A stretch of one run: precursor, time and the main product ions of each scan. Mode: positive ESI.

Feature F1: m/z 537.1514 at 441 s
355.0718 : 100, 225.0454 : 80, 285.0116 : 54, 371.1095 : 49, 357.0649 : 48, 299.0600 : 46, 223.0669 : 37, 207.0347 : 31, 356.0738 : 31, 267.0068 : 30, 267.9992 : 24, 372.0958 : 23, 535.2667 : 22, 364.0004 : 20, 268.9999 : 20, 280.2657 : 20, 268.9761 : 19, 269.9727 : 18, 209.0171 : 17, 344.9763 : 15, 270.9838 : 15, 284.0312 : 15

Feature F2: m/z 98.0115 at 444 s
87.0021 : 100, 88.0039 : 80, 86.0059 : 43, 96.0113 : 25, 83.9944 : 19, 83.9377 : 11, 88.9994 : 10

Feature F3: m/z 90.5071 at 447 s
88.0034 : 100, 88.0255 : 29, 78.9991 : 24, 79.9904 : 23

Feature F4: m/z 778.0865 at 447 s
693.9941 : 100, 736.0395 : 44, 694.9918 : 43, 225.9336 : 36, 243.9477 : 29, 450.9793 : 20, 605.5452 : 20, 694.1509 : 20, 355.0601 : 19, 247.0257 : 18, 177.0962 : 17, 186.1253 : 16, 205.1100 : 16, 225.0442 : 16, 133.0881 : 16, 214.9666 : 16, 124.0802 : 15, 102.0673 : 15, 410.8704 : 15, 561.9710 : 15, 523.4558 : 14, 188.9494 : 14

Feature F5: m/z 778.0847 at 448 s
693.9930 : 100, 736.0532 : 47, 694.9858 : 29, 404.6911 : 19, 245.9339 : 18, 243.9469 : 17, 133.0867 : 17, 241.9468 : 16, 561.9742 : 15, 246.9249 : 14, 225.9274 : 14, 409.9556 : 12, 182.9711 : 12, 215.9710 : 11, 602.6638 : 11, 87.0512 : 11, 341.8930 : 11, 449.9751 : 11, 659.6559 : 11, 144.0797 : 10, 160.0958 : 10, 237.1221 : 10

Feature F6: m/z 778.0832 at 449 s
693.9987 : 100, 736.0475 : 35, 245.9350 : 25, 317.9359 : 21, 243.9425 : 20, 448.7381 : 19, 146.0979 : 18, 124.0843 : 16, 694.9926 : 14, 249.9240 : 13, 323.2893 : 13, 162.9623 : 12, 118.0822 : 12, 140.9850 : 12, 370.9253 : 12, 276.9769 : 12, 170.8685 : 11, 541.8403 : 11, 207.0630 : 11, 691.5692 : 11, 89.0602 : 11, 235.9765 : 10

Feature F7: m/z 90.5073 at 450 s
88.0049 : 100, 88.9998 : 25, 84.9474 : 24

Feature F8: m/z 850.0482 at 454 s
808.0016 : 100, 809.0018 : 24, 850.0438 : 12, 675.9847 : 11, 227.9266 : 6, 543.9526 : 6, 655.9745 : 3, 248.9140 : 3, 235.9773 : 3, 810.0211 : 3, 246.9205 : 3, 583.9684 : 3

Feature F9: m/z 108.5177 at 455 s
97.0093 : 100, 106.0161 : 82, 98.0140 : 37, 96.0099 : 20, 105.9912 : 18, 89.0040 : 16, 105.0122 : 13, 87.0077 : 10

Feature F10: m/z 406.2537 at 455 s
406.2538 : 100, 196.1073 : 54, 390.2255 : 24, 197.1168 : 12, 119.0875 : 12, 211.1372 : 9, 203.8292 : 8, 375.2006 : 8, 112.0092 : 7, 161.9647 : 6, 180.0889 : 6, 82.9466 : 6, 118.0659 : 6, 179.0676 : 6, 181.1648 : 6, 109.9304 : 5, 220.1155 : 5, 183.9076 : 5, 97.1002 : 5, 196.1452 : 5, 167.0843 : 5, 218.0728 : 5

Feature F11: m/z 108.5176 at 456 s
106.0143 : 100, 98.0121 : 46, 97.0119 : 39, 88.0071 : 25, 96.0081 : 16, 100.0131 : 14, 82.9955 : 12, 101.0136 : 9, 89.9054 : 7

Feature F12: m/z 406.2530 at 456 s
406.2559 : 100, 196.1159 : 19, 197.1125 : 12, 326.7935 : 11, 315.9206 : 10, 390.2289 : 10, 178.0804 : 10, 236.0018 : 10, 231.7914 : 10, 165.0934 : 9, 180.0737 : 9, 133.9247 : 8, 179.0816 : 8, 367.8402 : 8, 404.3269 : 8, 132.0825 : 8, 198.1134 : 8, 155.9938 : 7, 186.1061 : 7, 266.7945 : 7, 180.9760 : 7, 181.0857 : 6

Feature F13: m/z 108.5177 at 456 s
97.0089 : 100, 106.0146 : 91, 98.0117 : 77, 96.0099 : 52, 107.0147 : 51, 87.9982 : 44, 100.0168 : 32, 96.0404 : 28, 86.0073 : 28

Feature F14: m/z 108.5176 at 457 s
97.0102 : 100, 106.0128 : 91, 107.0131 : 44, 89.0067 : 21, 80.0583 : 18, 95.0078 : 17, 98.0147 : 16, 88.0055 : 13, 106.1444 : 6

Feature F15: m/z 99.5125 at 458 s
97.0095 : 100, 88.0046 : 36, 98.0068 : 17, 78.9982 : 11, 89.0011 : 8, 96.0096 : 4

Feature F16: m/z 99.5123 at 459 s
97.0097 : 100, 88.0041 : 36, 98.0078 : 22, 89.0034 : 13, 78.9988 : 7, 96.0095 : 6

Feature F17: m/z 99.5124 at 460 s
97.0101 : 100, 98.0067 : 41, 88.0041 : 33, 89.0017 : 19, 87.0030 : 4, 78.9991 : 4, 79.9959 : 4, 93.0037 : 4

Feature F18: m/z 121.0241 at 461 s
97.0098 : 100, 115.9658 : 77, 117.9608 : 58, 118.9672 : 33, 106.0109 : 29, 88.0047 : 25, 110.0155 : 25, 105.0631 : 24, 96.9425 : 22, 107.0114 : 22, 100.9560 : 19, 104.0601 : 19, 97.9948 : 17, 116.1270 : 14, 114.9774 : 14, 116.9721 : 13

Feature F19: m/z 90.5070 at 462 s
88.0039 : 100, 76.5147 : 31, 80.5751 : 23, 79.7516 : 14

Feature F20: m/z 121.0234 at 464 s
115.9645 : 100, 88.0033 : 88, 106.0154 : 63, 97.0112 : 60, 78.9302 : 41, 92.9508 : 26, 102.9578 : 26, 114.9821 : 26, 116.9524 : 23, 76.9316 : 21, 80.9311 : 14

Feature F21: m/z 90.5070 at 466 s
88.0053 : 100, 78.9970 : 19, 86.9420 : 10, 87.9313 : 9

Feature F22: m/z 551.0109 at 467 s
515.8599 : 100, 538.4982 : 71, 480.9974 : 67, 95.0126 : 53, 223.0670 : 48, 140.9484 : 43, 400.0275 : 43, 95.0833 : 42, 97.1065 : 42, 117.9610 : 42, 229.9343 : 42, 481.4805 : 41, 306.1450 : 39, 199.8680 : 38, 525.9671 : 37, 115.0756 : 36, 214.8144 : 36, 119.9541 : 36, 193.8545 : 35, 206.9371 : 35, 235.1315 : 35, 247.9245 : 35

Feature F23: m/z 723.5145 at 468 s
551.5085 : 100, 552.5048 : 28, 420.1972 : 23, 263.0149 : 21, 228.8094 : 19, 81.0685 : 18, 211.1590 : 18, 395.2364 : 16, 259.8931 : 15, 405.8436 : 15, 83.0820 : 15, 327.2903 : 14, 409.2195 : 14, 129.0783 : 14, 233.1877 : 14, 271.9727 : 14, 327.8009 : 14, 388.7270 : 13, 209.0163 : 13, 80.9898 : 13, 82.0721 : 13, 126.0950 : 13

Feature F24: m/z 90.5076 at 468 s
88.0036 : 100, 88.0260 : 40

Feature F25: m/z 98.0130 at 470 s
88.0041 : 100, 87.0027 : 20, 92.9476 : 12, 80.0508 : 7

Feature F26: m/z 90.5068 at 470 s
88.0026 : 100, 78.9995 : 84, 89.0025 : 33

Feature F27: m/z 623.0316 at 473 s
623.0263 : 100, 475.9984 : 81, 247.9386 : 62, 245.9388 : 48, 331.9435 : 46, 393.9717 : 45, 186.9752 : 42, 268.9845 : 40, 289.9354 : 40, 290.9307 : 39, 285.9527 : 37, 232.9190 : 34, 351.9554 : 33, 418.9799 : 33, 229.9219 : 32, 243.9417 : 30, 279.0535 : 29, 227.8990 : 29, 238.1047 : 29, 268.9227 : 27, 284.7532 : 26, 115.9626 : 25

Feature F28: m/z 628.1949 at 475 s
371.1033 : 100, 225.0428 : 92, 355.0682 : 72, 299.0627 : 56, 223.0649 : 42, 266.9977 : 40, 285.0077 : 35, 283.0390 : 34, 297.0846 : 33, 209.0119 : 30, 207.0315 : 26, 300.0665 : 26, 357.0648 : 25, 167.0573 : 20, 374.0995 : 19, 429.1016 : 18, 341.0217 : 17, 281.0531 : 16, 196.9740 : 15, 359.0211 : 15, 248.8660 : 14, 80.9446 : 13

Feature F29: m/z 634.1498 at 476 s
634.1539 : 100, 358.0789 : 8, 359.0308 : 5, 448.1282 : 5, 224.0603 : 5, 357.0595 : 5, 227.0387 : 4, 270.9907 : 4, 356.0596 : 4, 267.9926 : 4, 360.0233 : 4, 228.0227 : 3, 433.3804 : 3, 431.6556 : 3, 151.0471 : 3, 302.0637 : 3, 372.1068 : 3, 447.1436 : 3, 207.0993 : 3, 359.0669 : 3, 307.0453 : 3, 165.0922 : 3

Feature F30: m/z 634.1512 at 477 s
634.1492 : 100, 287.0095 : 10, 224.0660 : 9, 227.0396 : 9, 225.0419 : 9, 373.0989 : 8, 358.0793 : 8, 226.0427 : 7, 301.0663 : 5, 223.0668 : 5, 299.0596 : 5, 357.0609 : 4, 228.0398 : 4, 180.9671 : 4, 268.9756 : 4, 372.1063 : 4, 356.0787 : 4, 193.0029 : 3, 631.2236 : 3, 284.0613 : 3, 355.0759 : 3, 374.1089 : 3

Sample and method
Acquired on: maXis
Run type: blank
Dataset: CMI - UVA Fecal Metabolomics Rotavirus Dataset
